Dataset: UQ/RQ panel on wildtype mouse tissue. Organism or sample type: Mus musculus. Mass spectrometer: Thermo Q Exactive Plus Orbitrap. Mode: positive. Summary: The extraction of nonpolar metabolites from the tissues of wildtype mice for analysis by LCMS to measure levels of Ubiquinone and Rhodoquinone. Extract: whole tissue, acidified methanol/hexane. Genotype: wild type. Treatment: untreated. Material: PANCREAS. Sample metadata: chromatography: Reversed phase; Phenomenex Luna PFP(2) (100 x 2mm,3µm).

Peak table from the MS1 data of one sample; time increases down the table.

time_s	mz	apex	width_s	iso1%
40	876.549	3.1e4	1	-
40	731.553	3.0e4	2	-
40	822.474	1.6e4	4	-
40	903.575	2.1e4	3	-
40	601.518	5.1e4	27	43
40	747.625	3.3e4	5	-
40	861.533	1.8e4	20	-
40	846.618	1.7e4	13	-
41	778.563	4.5e4	8	-
41	721.560	1.9e4	3	-
41	759.609	3.2e4	11	-
41	773.531	1.8e4	2	-
41	813.684	3.6e4	7	-
41	890.590	2.1e4	3	-
41	931.535	1.7e4	1	-
42	839.556	3.9e4	2	-
42	802.633	1.6e4	7	-
42	692.525	4.9e4	58	-
42	674.509	1.8e4	7	-
42	834.506	1.7e4	5	64
42	890.456	2.0e4	3	-
42	756.561	4.9e4	7	39
42	783.578	2.5e4	6	-
42	931.523	2.4e4	4	-
43	736.582	2.8e4	18	-
43	746.496	2.1e4	6	75
43	860.529	3.6e4	21	-
43	878.588	2.5e4	1	-
43	839.642	1.8e4	1	-
43	688.524	1.7e4	15	44
43	601.336	3.3e4	2	-
43	785.592	3.2e4	6	-
43	864.570	2.2e4	9	-
43	902.584	5.1e4	21	57
43	886.554	2.5e4	17	-
43	856.532	1.9e4	4	-
44	957.528	2.0e4	13	-
44	850.486	1.8e4	2	-
44	834.601	1.6e4	2	-
44	876.558	5.1e4	15	-
44	834.447	2.2e4	1	-
44	890.603	1.9e4	1	-
44	804.551	1.6e4	1	-
44	747.626	2.8e4	3	-
45	846.470	1.9e4	4	-
45	877.565	2.6e4	3	-
45	923.502	1.8e4	3	66
45	852.477	3.6e4	3	-
45	947.500	2.7e4	4	67
45	845.464	2.2e4	3	-
45	963.468	2.1e4	2	-
45	802.568	2.4e4	3	-
45	928.575	2.6e4	9	54
45	897.484	2.0e4	4	70
45	978.519	1.7e4	3	-
45	844.466	4.5e4	3	-
45	756.505	4.4e4	2	-
45	854.602	3.6e4	4	63
45	901.518	2.3e4	4	-
46	773.524	4.0e4	6	-
46	856.518	2.1e4	2	-
46	718.286	2.0e4	2	-
46	896.478	1.9e4	4	-
46	850.500	1.9e4	2	-
46	879.571	1.6e4	6	-
46	884.531	1.9e4	8	-
46	822.475	1.6e4	4	-
46	833.430	4.6e4	1	-
46	878.578	2.9e4	2	-
46	855.593	1.6e4	1	-
46	962.549	2.2e4	4	-
47	877.551	1.7e4	3	-
47	718.277	1.7e4	8	-
47	815.678	2.6e4	1	-
47	881.588	1.6e4	4	-
47	854.588	2.1e4	1	-
48	747.624	2.8e4	4	-
48	805.558	1.6e4	3	-
48	890.589	2.2e4	5	-
48	813.680	3.0e4	1	-
48	903.573	1.8e4	5	-
48	864.560	1.7e4	2	-
48	907.588	2.0e4	3	-
48	854.564	1.6e4	2	-
48	878.551	1.6e4	2	-
49	834.495	1.7e4	2	-
49	928.582	2.1e4	13	-
49	785.596	2.2e4	11	-
50	798.540	1.9e4	2	-
50	839.529	4.0e4	2	-
50	802.640	1.8e4	1	-
50	890.607	2.0e4	2	-
50	878.567	1.8e4	5	-
50	804.566	2.6e4	5	-
50	892.478	1.8e4	16	-
50	877.550	1.6e4	2	-
50	815.687	2.8e4	11	-
51	813.680	3.4e4	1	-
51	890.458	2.0e4	7	-
51	854.560	1.6e4	5	-
